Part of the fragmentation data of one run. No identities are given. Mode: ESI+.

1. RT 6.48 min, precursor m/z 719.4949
	164.9294|5%
	184.0735|6%
	261.1702|11%
	291.2102|4%
	315.8571|9%
	323.2495|9%
	325.9593|6%
	361.1776|4%
	398.7811|5%
	406.9943|5%
	438.1997|6%
	540.2869|4%
	586.4498|8%
	647.1699|4%
	677.4493|4%
	681.0455|4%
	700.5220|6%
	705.4686|4%
	716.5557|6%
	717.2189|4%
	717.4648|9%
	719.4873|100%

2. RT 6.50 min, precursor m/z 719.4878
	170.9745|13%
	243.1206|7%
	262.1528|6%
	331.2338|5%
	411.1160|9%
	420.9470|7%
	559.1424|5%
	605.1876|9%
	644.0110|8%
	644.6348|9%
	653.3056|6%
	658.0328|5%
	658.6804|7%
	677.2751|5%
	678.4490|5%
	681.2385|6%
	684.6680|7%
	699.5217|6%
	719.4931|100%

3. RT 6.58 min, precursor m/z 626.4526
	245.9349|5%
	247.9312|4%
	270.9268|4%
	275.9295|3%
	287.9488|5%
	288.9492|3%
	329.9629|4%
	334.9560|4%
	350.9485|4%
	393.9671|3%
	415.9724|3%
	475.9856|3%
	477.9869|5%
	478.9887|7%
	541.0043|12%
	559.0135|4%
	622.0319|5%
	623.0302|100%
	624.0234|34%
	624.3994|4%
	626.4583|4%

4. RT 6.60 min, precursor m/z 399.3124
	82.9428|10%
	97.0643|9%
	113.1296|6%
	141.1629|7%
	157.0745|9%
	161.0949|9%
	167.1012|5%
	296.3001|7%
	357.0234|11%
	365.1331|6%
	366.9981|6%
	375.2113|7%
	379.3161|6%
	380.3128|7%
	397.2585|7%
	399.3094|100%

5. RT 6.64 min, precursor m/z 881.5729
	165.1278|11%
	175.1053|18%
	232.0825|8%
	339.2953|8%
	374.8268|10%
	479.0993|11%
	509.0391|6%
	644.0069|6%
	764.1334|10%
	782.3138|8%
	785.0217|6%
	815.9440|6%
	832.5503|8%
	836.7032|6%
	843.5526|8%
	851.5311|6%
	861.8273|6%
	868.9374|6%
	878.6401|25%
	881.5809|100%

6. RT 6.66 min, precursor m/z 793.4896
	123.9432|6%
	133.0765|6%
	174.8022|10%
	204.1414|6%
	304.9781|7%
	312.8904|6%
	362.2101|5%
	377.1478|6%
	408.2233|6%
	428.7003|8%
	459.2579|8%
	508.3466|6%
	530.8968|7%
	581.1891|7%
	598.3628|5%
	678.4264|5%
	689.4725|6%
	699.4677|8%
	747.4842|8%
	747.9933|5%
	790.5397|19%
	793.4974|100%

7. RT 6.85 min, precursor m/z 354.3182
	77.0030|22%
	113.0787|20%
	117.0688|16%
	127.0887|24%
	184.0735|17%
	199.0946|19%
	308.0895|11%
	313.2909|14%
	331.2690|16%
	331.3016|100%
	332.2862|12%
	352.2096|14%
	354.3193|59%

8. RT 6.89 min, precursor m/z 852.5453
	299.2642|13%
	306.0537|9%
	348.9432|18%
	355.1674|12%
	363.2110|12%
	373.3189|10%
	397.7981|13%
	440.3172|8%
	455.7670|17%
	457.3544|9%
	463.2081|24%
	479.3305|11%
	503.3240|11%
	517.3071|11%
	583.3274|11%
	634.9860|12%
	682.5536|13%
	805.5349|61%
	806.5380|30%
	848.5651|13%
	848.6241|9%
	852.5502|100%

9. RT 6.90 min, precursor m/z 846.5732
	87.0452|28%
	147.1013|9%
	162.0918|10%
	203.1273|12%
	268.2643|14%
	301.2159|12%
	337.2126|11%
	430.1324|12%
	436.3076|19%
	471.8063|14%
	485.2717|13%
	574.3663|10%
	681.5359|14%
	728.5674|12%
	763.5115|15%
	805.5455|18%
	806.9570|9%
	846.5770|100%

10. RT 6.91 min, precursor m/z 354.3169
	97.0189|13%
	97.1146|20%
	107.0524|15%
	117.0592|16%
	153.0984|12%
	158.8640|22%
	215.1767|8%
	249.7634|22%
	295.2701|12%
	313.2901|16%
	331.3014|100%
	332.3019|37%
	346.7300|24%
	349.3151|26%
	350.3094|8%
	354.3156|88%

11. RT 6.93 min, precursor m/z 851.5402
	87.0399|3%
	165.0532|5%
	273.1917|4%
	319.0763|4%
	408.3155|3%
	475.2918|6%
	542.9620|5%
	562.3619|4%
	625.7805|4%
	718.8458|3%
	721.2672|3%
	735.8131|3%
	763.4819|3%
	790.9893|4%
	807.5551|3%
	846.6148|5%
	847.5803|5%
	849.0790|6%
	849.5369|3%
	849.6168|4%
	849.8535|3%
	851.5328|100%

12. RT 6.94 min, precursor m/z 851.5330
	87.0478|12%
	131.0662|8%
	139.0765|7%
	142.0250|5%
	163.0704|10%
	185.0785|6%
	198.1197|8%
	227.0286|6%
	256.9623|6%
	334.8891|5%
	391.1755|6%
	483.8065|7%
	500.0091|7%
	513.3002|9%
	573.6562|8%
	661.4872|6%
	733.5009|8%
	805.5310|11%
	806.5436|12%
	847.5844|26%
	848.5927|7%
	851.5374|100%

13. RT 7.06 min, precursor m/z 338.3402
	81.0706|8%
	93.0734|13%
	100.0787|8%
	107.0866|12%
	121.0953|11%
	125.0692|12%
	125.0956|6%
	125.1338|12%
	149.1307|18%
	209.2260|9%
	251.2355|8%
	283.2249|7%
	290.8857|9%
	303.3112|16%
	304.3100|11%
	308.8571|8%
	309.9023|9%
	319.2865|11%
	320.0983|7%
	321.3168|23%
	338.3372|100%

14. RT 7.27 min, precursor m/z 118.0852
	80.6838|10%
	118.0859|100%

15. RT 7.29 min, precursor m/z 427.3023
	99.1163|5%
	137.0907|4%
	214.1031|4%
	284.8170|3%
	304.7998|4%
	423.6606|3%
	425.3091|3%
	427.3007|100%

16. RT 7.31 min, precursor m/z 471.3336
	122.0957|3%
	149.9709|5%
	157.1249|4%
	179.1445|4%
	230.9906|7%
	231.2010|5%
	240.1118|4%
	303.0534|3%
	313.2718|4%
	316.3619|6%
	357.0893|3%
	363.1762|4%
	425.2486|4%
	428.2330|3%
	432.7565|4%
	450.8473|4%
	453.7790|5%
	469.3086|10%
	471.3268|100%

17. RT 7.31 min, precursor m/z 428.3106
	155.0647|46%
	170.1171|57%
	188.8989|30%
	190.9008|36%
	235.9352|57%
	306.0081|41%
	350.7668|50%
	351.0105|43%
	369.2238|54%
	402.7430|29%
	426.7614|100%

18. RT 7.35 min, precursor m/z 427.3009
	115.0946|7%
	118.9418|6%
	203.1323|3%
	257.0401|4%
	263.1257|3%
	272.0706|5%
	288.2237|6%
	299.0882|4%
	301.1161|4%
	379.3126|5%
	411.2424|4%
	425.2883|9%
	427.3017|100%

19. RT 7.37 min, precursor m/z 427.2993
	90.9762|5%
	123.0751|3%
	136.0917|4%
	288.1629|3%
	307.0727|3%
	350.8264|4%
	383.2274|5%
	384.7362|3%
	425.1816|4%
	425.2854|3%
	427.3042|100%

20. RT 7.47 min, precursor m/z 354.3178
	75.0249|7%
	76.0270|6%
	86.0515|11%
	99.0609|10%
	111.0631|6%
	113.0764|14%
	117.0748|16%
	127.0923|7%
	131.0894|10%
	133.0876|7%
	147.0846|9%
	177.1549|6%
	189.1190|7%
	267.9309|8%
	295.2762|11%
	301.2584|6%
	313.2920|23%
	331.3016|100%
	332.3087|12%
	349.3155|12%
	352.3549|8%
	354.3174|73%

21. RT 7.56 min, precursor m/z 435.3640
	98.9839|100%
	116.9913|17%
	119.0840|9%
	179.9649|8%
	237.0640|5%
	240.0741|6%
	283.2675|10%
	303.0870|8%
	359.1867|5%
	433.2948|10%
	435.3603|6%

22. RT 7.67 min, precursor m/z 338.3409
	81.0719|9%
	83.0874|6%
	111.1160|6%
	121.0974|7%
	132.9604|8%
	142.1242|7%
	151.1463|5%
	195.1731|7%
	197.1863|5%
	212.2191|7%
	233.0860|9%
	237.1466|8%
	241.2381|5%
	266.2860|6%
	268.2638|5%
	279.2604|6%
	296.2883|6%
	303.3040|14%
	308.8997|15%
	321.3300|7%
	326.9285|8%
	338.3369|100%

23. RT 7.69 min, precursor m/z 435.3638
	98.9838|100%
	116.9920|11%
	175.0236|4%
	192.9078|6%
	214.9803|5%
	267.1634|14%
	284.2722|10%
	287.7976|5%
	304.1730|4%
	433.2920|4%

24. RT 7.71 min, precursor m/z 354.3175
	75.0238|9%
	93.0344|7%
	97.1014|12%
	99.0619|26%
	113.0413|7%
	117.0741|7%
	129.8728|8%
	131.0866|8%
	147.0800|16%
	149.1024|7%
	251.2775|8%
	285.2636|7%
	295.2944|8%
	313.3058|7%
	314.2861|18%
	321.2956|9%
	331.3029|100%
	332.3036|15%
	333.2984|9%
	349.3062|10%
	351.3105|11%
	354.3200|32%

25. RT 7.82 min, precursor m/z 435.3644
	98.9837|100%
	116.9928|8%
	164.0900|7%
	194.9943|5%
	229.0130|7%
	267.0979|6%
	267.1770|15%
	283.0858|9%
	375.2004|7%
	379.3363|8%
	410.2763|7%
	433.2981|15%
	433.3571|6%
	433.3809|5%

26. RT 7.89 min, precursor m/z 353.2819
	75.0267|24%
	77.0041|9%
	97.0439|7%
	99.0621|10%
	117.0712|15%
	131.0880|31%
	147.0796|18%
	147.1103|7%
	149.0793|7%
	265.2354|8%
	293.1657|10%
	296.2744|6%
	310.3460|7%
	313.2379|7%
	313.2946|20%
	314.3000|5%
	331.3003|100%
	331.9124|7%
	332.2712|8%
	340.8351|7%
	349.3071|16%
	351.1891|9%

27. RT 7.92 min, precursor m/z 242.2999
	85.1008|100%
	154.0839|19%
	210.0360|24%

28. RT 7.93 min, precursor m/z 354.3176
	75.0257|22%
	77.0058|17%
	99.0614|12%
	107.0533|8%
	117.0726|14%
	121.1009|8%
	131.0866|12%
	132.0617|6%
	163.0653|8%
	203.8875|7%
	235.2464|8%
	266.2509|6%
	290.9029|9%
	295.2809|8%
	313.2916|27%
	315.6921|7%
	331.3040|100%
	331.9175|7%
	332.3008|29%
	338.3401|8%
	349.3161|15%
	354.3141|50%

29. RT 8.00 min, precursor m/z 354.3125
	83.0847|5%
	113.0764|16%
	117.0746|7%
	123.0403|5%
	127.1112|6%
	129.0708|5%
	131.0924|8%
	141.1114|5%
	147.0844|24%
	195.2048|6%
	233.1586|5%
	241.2233|6%
	251.2033|6%
	253.2782|5%
	306.8344|5%
	309.1565|7%
	313.2935|29%
	314.3055|11%
	331.2998|100%
	332.3094|10%
	349.3114|9%
	354.3162|29%

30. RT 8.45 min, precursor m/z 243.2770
	85.1004|100%
	142.1259|17%

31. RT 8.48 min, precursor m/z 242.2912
	83.0814|38%
	85.1017|100%
	100.0749|36%
	172.1387|30%
	183.0746|27%
	201.8690|32%
	222.9742|27%
	225.1887|47%

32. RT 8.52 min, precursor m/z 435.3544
	80.9678|3%
	98.9824|100%
	116.9942|12%
	127.1462|3%
	197.0099|5%
	267.1763|5%
	282.1096|4%
	433.2977|15%

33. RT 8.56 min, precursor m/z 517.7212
	81.0316|17%
	82.0715|7%
	108.0856|12%
	117.0889|10%
	159.1110|9%
	189.1642|12%
	190.9002|8%
	205.1568|11%
	233.1796|7%
	270.3232|11%
	300.0681|8%
	311.1329|9%
	331.2083|7%
	433.2086|8%
	440.1215|7%
	489.0541|6%
	515.3582|100%

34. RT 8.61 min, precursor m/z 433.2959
	80.9693|4%
	97.1015|5%
	98.9827|100%
	116.9948|13%
	119.0821|4%
	137.0574|4%
	149.1296|4%
	155.0222|7%
	165.0849|3%
	181.0062|4%
	193.1311|4%
	198.9724|3%
	213.0045|7%
	215.0020|7%
	221.1205|4%
	229.0036|9%
	231.0506|3%
	281.1109|4%
	282.1144|5%
	373.7791|5%
	431.3480|3%
	433.2996|22%

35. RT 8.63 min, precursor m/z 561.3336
	87.0448|8%
	99.0820|9%
	115.1094|7%
	117.0893|6%
	122.1545|7%
	175.1307|10%
	282.2786|17%
	309.3300|6%
	310.3074|15%
	311.2914|6%
	327.3323|6%
	338.2842|5%
	357.9678|6%
	428.2909|5%
	460.2167|7%
	469.3292|5%
	490.5361|6%
	558.3499|6%
	559.1246|9%
	559.3827|100%
	559.5204|9%
	561.3312|49%

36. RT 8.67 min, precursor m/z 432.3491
	98.9839|100%
	113.1341|6%
	133.1013|5%
	139.0717|5%
	151.0726|4%
	157.1187|4%
	161.0977|5%
	165.0922|4%
	166.0885|5%
	167.0729|9%
	179.0058|5%
	179.0657|6%
	180.9790|6%
	194.9964|11%
	197.0159|5%
	198.9956|4%
	199.9925|4%
	208.1231|4%
	213.0017|11%
	214.9883|11%
	215.9863|6%
	372.2538|5%

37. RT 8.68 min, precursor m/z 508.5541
	142.0293|9%
	256.2693|7%
	270.9821|7%
	271.2738|7%
	283.1826|4%
	284.3011|7%
	327.1992|5%
	340.9855|8%
	383.8310|5%
	495.8380|4%
	504.3203|7%
	505.3296|7%
	508.5470|100%

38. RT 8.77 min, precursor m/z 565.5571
	108.0863|13%
	124.0812|11%
	133.9696|11%
	167.1114|19%
	176.1383|12%
	187.1222|15%
	245.1505|11%
	266.1685|14%
	281.3010|14%
	282.1971|13%
	282.2775|100%
	283.2827|35%
	292.2181|13%
	299.3017|21%
	310.3098|96%
	311.3084|52%
	327.3313|18%
	328.1255|11%
	328.3413|12%
	562.3201|15%
	563.3234|18%
	563.3818|16%

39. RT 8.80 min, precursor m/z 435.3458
	85.1023|4%
	98.9837|100%
	116.9924|11%
	194.9960|7%
	213.0082|4%
	214.9853|4%
	229.0084|4%
	267.1725|3%
	433.2967|10%

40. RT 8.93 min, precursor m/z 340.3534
	83.0871|6%
	85.1038|6%
	90.9766|8%
	107.0840|6%
	125.1199|7%
	135.1185|7%
	140.9577|8%
	173.1033|9%
	179.1856|10%
	290.2886|6%
	295.1920|5%
	297.2165|4%
	303.3042|7%
	322.3216|6%
	338.3178|6%
	338.3479|22%
	340.3549|100%

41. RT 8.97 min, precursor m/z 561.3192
	87.0415|4%
	281.2945|20%
	282.2793|100%
	283.2868|6%
	299.3076|19%
	309.3243|12%
	310.3108|78%
	327.3359|12%
	559.3907|13%
	559.5155|7%

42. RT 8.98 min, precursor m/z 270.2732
	135.1180|91%
	165.0710|100%
	230.1466|56%
	242.0086|82%

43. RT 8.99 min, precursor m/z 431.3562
	98.9837|15%
	110.1032|7%
	113.1225|6%
	123.1109|8%
	133.0631|8%
	137.0517|7%
	140.0762|6%
	165.0487|9%
	167.0690|23%
	175.0569|6%
	177.0849|10%
	179.0683|16%
	191.9019|8%
	193.0915|10%
	194.0907|7%
	221.2332|10%
	267.1395|6%
	312.2216|7%
	401.9916|8%
	403.3586|9%
	429.2809|19%
	431.3512|100%

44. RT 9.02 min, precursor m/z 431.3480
	80.0871|9%
	83.0845|15%
	98.9827|20%
	137.0493|6%
	149.0609|9%
	151.0784|12%
	153.0890|6%
	165.0531|6%
	165.0863|16%
	167.0674|20%
	174.0126|8%
	175.0803|7%
	181.0813|6%
	189.0846|6%
	190.9002|6%
	207.1028|16%
	215.1420|9%
	218.0436|7%
	429.2384|8%
	429.2787|28%
	429.3374|14%
	431.3512|100%

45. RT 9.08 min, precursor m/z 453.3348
	90.9758|5%
	98.9865|4%
	116.0714|5%
	139.0359|3%
	187.0348|39%
	188.0497|5%
	190.9034|4%
	204.1835|3%
	208.1012|4%
	265.0669|3%
	271.2094|6%
	284.8149|8%
	295.2251|3%
	325.1093|3%
	448.9911|3%
	450.1972|4%
	451.2892|4%
	451.3274|3%
	453.3315|100%

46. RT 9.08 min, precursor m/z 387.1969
	81.0316|10%
	140.0649|7%
	172.0412|14%
	176.0644|10%
	223.0676|7%
	283.1544|7%
	294.3211|13%
	301.8383|9%
	330.1669|6%
	337.0305|10%
	339.3370|5%
	341.1918|36%
	344.2351|6%
	346.0319|7%
	348.0385|6%
	385.2216|9%
	385.2547|25%
	387.1984|100%

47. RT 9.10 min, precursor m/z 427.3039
	139.1081|6%
	147.0806|7%
	159.0875|7%
	161.0561|5%
	167.0695|7%
	175.1110|6%
	203.1126|9%
	301.1386|7%
	301.2958|5%
	336.3221|6%
	380.3177|9%
	389.3313|5%
	393.2022|6%
	425.2924|16%
	427.3029|100%

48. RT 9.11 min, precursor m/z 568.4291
	117.0919|3%
	175.1291|3%
	281.2934|15%
	282.2778|81%
	283.2823|25%
	284.2902|3%
	299.3051|18%
	300.3091|7%
	309.3277|12%
	310.3098|100%
	311.3130|18%
	327.3367|16%
	328.3398|7%
	565.5677|89%
	566.5687|39%

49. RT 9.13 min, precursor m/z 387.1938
	115.9640|8%
	270.8548|14%
	283.1501|20%
	285.9991|10%
	325.2468|9%
	341.1918|5%
	342.1910|12%
	368.2849|7%
	385.2296|7%
	385.2573|23%
	385.3340|6%
	387.1966|100%

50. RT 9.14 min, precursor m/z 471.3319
	171.1228|9%
	191.1409|7%
	195.8802|6%
	223.1456|7%
	229.0023|5%
	233.1812|6%
	321.2570|5%
	348.2296|5%
	351.0056|9%
	403.3314|7%
	439.8724|5%
	452.4184|6%
	468.0494|4%
	468.2526|6%
	469.3440|7%
	471.3273|100%

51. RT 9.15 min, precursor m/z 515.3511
	123.1199|6%
	191.0716|10%
	208.1060|6%
	256.2608|14%
	290.8162|10%
	291.2163|6%
	308.8436|20%
	331.1683|10%
	369.4180|10%
	373.2274|10%
	379.1562|10%
	405.1856|8%
	425.2485|7%
	431.2527|6%
	469.3071|6%
	477.0166|6%
	512.4988|19%
	513.2812|8%
	515.3512|100%

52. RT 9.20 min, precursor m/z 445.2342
	107.9663|46%
	167.0590|23%
	177.0912|23%
	179.1781|13%
	205.1913|18%
	249.1136|20%
	252.2294|25%
	267.2285|13%
	275.1968|13%
	348.7964|20%
	355.2286|18%
	359.0274|15%
	360.0281|13%
	399.1966|12%
	399.2413|15%
	429.0905|16%
	443.3262|100%

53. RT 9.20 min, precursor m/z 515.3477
	117.0859|5%
	118.0968|7%
	165.0883|4%
	167.0684|8%
	173.0475|6%
	181.0703|5%
	190.9018|9%
	205.0159|5%
	209.0903|5%
	217.0394|6%
	237.1480|6%
	249.2578|5%
	267.1389|5%
	284.2679|6%
	312.2862|4%
	399.1565|5%
	408.7650|5%
	431.3540|7%
	469.3075|9%
	513.3065|5%
	513.3480|6%
	515.3548|100%

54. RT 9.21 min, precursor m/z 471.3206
	117.0905|38%
	162.9075|40%
	164.0757|44%
	190.9043|44%
	203.1213|46%
	212.0944|64%
	271.1617|40%
	283.2835|50%
	411.0431|64%
	419.2340|42%
	427.3597|40%
	455.3308|48%
	469.2697|36%
	469.3083|100%

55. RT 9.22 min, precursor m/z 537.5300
	87.0459|7%
	101.0664|5%
	216.9108|5%
	226.0695|5%
	261.0104|5%
	281.2949|11%
	282.2819|100%
	283.2798|18%
	284.8187|7%
	299.3040|6%
	300.3091|11%
	327.1143|7%
	327.1985|5%
	351.2329|5%
	357.0619|7%
	365.1750|6%
	405.1742|5%
	419.2357|11%
	497.3002|6%
	522.2523|7%
	534.3281|5%
	537.5265|27%

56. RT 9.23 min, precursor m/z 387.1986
	90.9784|7%
	95.0915|10%
	135.1154|6%
	188.0290|9%
	337.1076|5%
	338.9131|5%
	339.3426|6%
	340.1176|6%
	341.1895|34%
	358.3765|7%
	385.2117|6%
	385.2585|32%
	385.4597|7%
	387.1990|100%

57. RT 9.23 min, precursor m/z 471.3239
	120.9642|4%
	179.0672|5%
	191.1739|5%
	219.1346|4%
	235.1305|5%
	369.0938|3%
	450.4224|4%
	451.3501|3%
	468.2820|7%
	469.1553|3%
	469.2475|3%
	469.3627|3%
	471.3286|100%

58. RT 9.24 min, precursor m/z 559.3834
	117.0838|7%
	124.0890|22%
	124.1186|5%
	167.0641|6%
	203.1255|6%
	205.1577|5%
	235.1570|5%
	247.1457|6%
	269.9793|7%
	279.2308|8%
	283.2715|10%
	311.2840|5%
	342.7851|8%
	458.2860|10%
	512.2825|7%
	515.5699|8%
	516.3085|6%
	556.3630|22%
	556.5269|7%
	557.3754|11%
	557.4837|9%
	559.3801|100%

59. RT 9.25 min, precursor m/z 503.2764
	99.0767|55%
	119.0828|40%
	162.9034|49%
	167.0665|49%
	168.0755|47%
	175.1130|68%
	205.1952|62%
	330.1822|53%
	369.2241|47%
	399.2358|38%
	410.7457|68%
	419.8378|59%
	433.0614|32%
	434.9387|47%
	457.2528|55%
	457.2852|36%
	480.8117|55%
	482.9913|42%
	501.3300|100%
	501.3722|60%

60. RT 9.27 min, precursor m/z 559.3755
	87.0426|16%
	101.0902|8%
	115.0766|6%
	117.0895|8%
	124.0888|9%
	133.0834|7%
	190.9040|7%
	203.1178|11%
	222.9723|7%
	280.2561|6%
	282.2708|6%
	311.2930|12%
	333.1978|7%
	379.1754|6%
	464.0552|9%
	476.2884|6%
	516.3257|7%
	556.3652|21%
	556.5058|11%
	556.5400|9%
	557.3961|12%
	559.3802|100%

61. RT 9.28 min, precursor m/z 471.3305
	90.0627|7%
	91.0511|8%
	116.9915|6%
	119.0879|6%
	140.0694|8%
	175.1502|6%
	184.8860|6%
	187.0376|7%
	383.3670|5%
	387.2142|8%
	394.8582|5%
	423.3292|5%
	424.3242|4%
	450.3665|5%
	469.2975|4%
	469.7872|8%
	471.3284|100%

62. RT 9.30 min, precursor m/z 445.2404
	107.9724|8%
	133.9765|8%
	135.0817|6%
	140.0427|6%
	183.0597|8%
	203.1793|4%
	207.0334|6%
	231.0669|9%
	265.2181|5%
	283.1545|5%
	325.1975|11%
	327.1189|7%
	327.2154|4%
	360.0201|6%
	399.2267|10%
	400.2523|4%
	401.2760|6%
	442.3253|5%
	443.2209|6%
	443.2933|25%
	443.3364|49%
	445.2421|100%

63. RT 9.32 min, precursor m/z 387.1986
	110.1115|9%
	143.9753|7%
	163.1456|5%
	180.8790|8%
	196.9125|4%
	223.0580|5%
	225.0423|11%
	327.9395|4%
	331.0720|5%
	339.3551|10%
	341.1905|7%
	343.1970|5%
	371.2104|4%
	385.2155|5%
	385.2518|38%
	385.2921|17%
	385.3509|5%
	387.1961|100%

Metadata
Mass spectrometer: maXis
Study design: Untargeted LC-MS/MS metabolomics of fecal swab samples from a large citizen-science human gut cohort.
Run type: blank
Data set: AmericanGut3K dataset
Accession: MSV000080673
